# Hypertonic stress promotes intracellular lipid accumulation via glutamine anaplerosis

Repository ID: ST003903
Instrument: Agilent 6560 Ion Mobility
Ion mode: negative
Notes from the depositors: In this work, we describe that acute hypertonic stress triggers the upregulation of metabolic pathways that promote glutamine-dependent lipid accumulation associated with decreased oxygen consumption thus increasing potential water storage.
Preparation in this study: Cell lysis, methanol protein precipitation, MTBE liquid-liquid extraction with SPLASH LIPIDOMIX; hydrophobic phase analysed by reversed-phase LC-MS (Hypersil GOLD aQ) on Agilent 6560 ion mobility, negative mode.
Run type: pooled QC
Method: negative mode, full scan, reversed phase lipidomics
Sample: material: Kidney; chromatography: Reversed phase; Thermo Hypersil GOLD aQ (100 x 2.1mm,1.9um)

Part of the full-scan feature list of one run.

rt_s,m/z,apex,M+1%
324,387.014,7.6e3,-
325,437.017,8.5e3,-
327,532.343,7.9e3,-
328,301.004,9.6e3,-
329,516.311,1.8e4,43
329,713.351,1.1e4,38
329,276.996,8.7e3,-
329,690.433,7.6e3,-
330,959.645,8.4e3,55
332,543.340,1.1e4,-
333,594.342,1.5e4,37
333,274.998,8.2e3,-
333,273.010,8.1e3,-
335,297.243,1.4e4,-
335,337.008,8.0e3,-
337,917.634,1.9e4,55
337,511.303,7.9e3,-
338,491.323,1.4e4,-
339,694.429,1.1e4,47
339,563.342,7.8e3,-
341,600.385,1.9e4,31
341,276.994,8.2e3,-
342,506.287,8.4e3,-
342,875.587,8.2e3,-
343,943.649,8.4e3,61
344,945.665,1.2e4,58
345,466.294,1.8e4,33
345,264.991,7.7e3,-
347,317.004,7.9e3,-
348,580.361,1.5e4,38
348,299.002,8.5e3,-
349,512.333,1.1e4,-
349,435.287,9.5e3,-
350,517.336,1.1e4,-
350,296.997,9.2e3,-
350,427.015,7.6e3,-
351,520.385,1.1e4,-
351,343.005,9.1e3,-
351,451.015,8.4e3,-
352,254.987,9.2e3,-
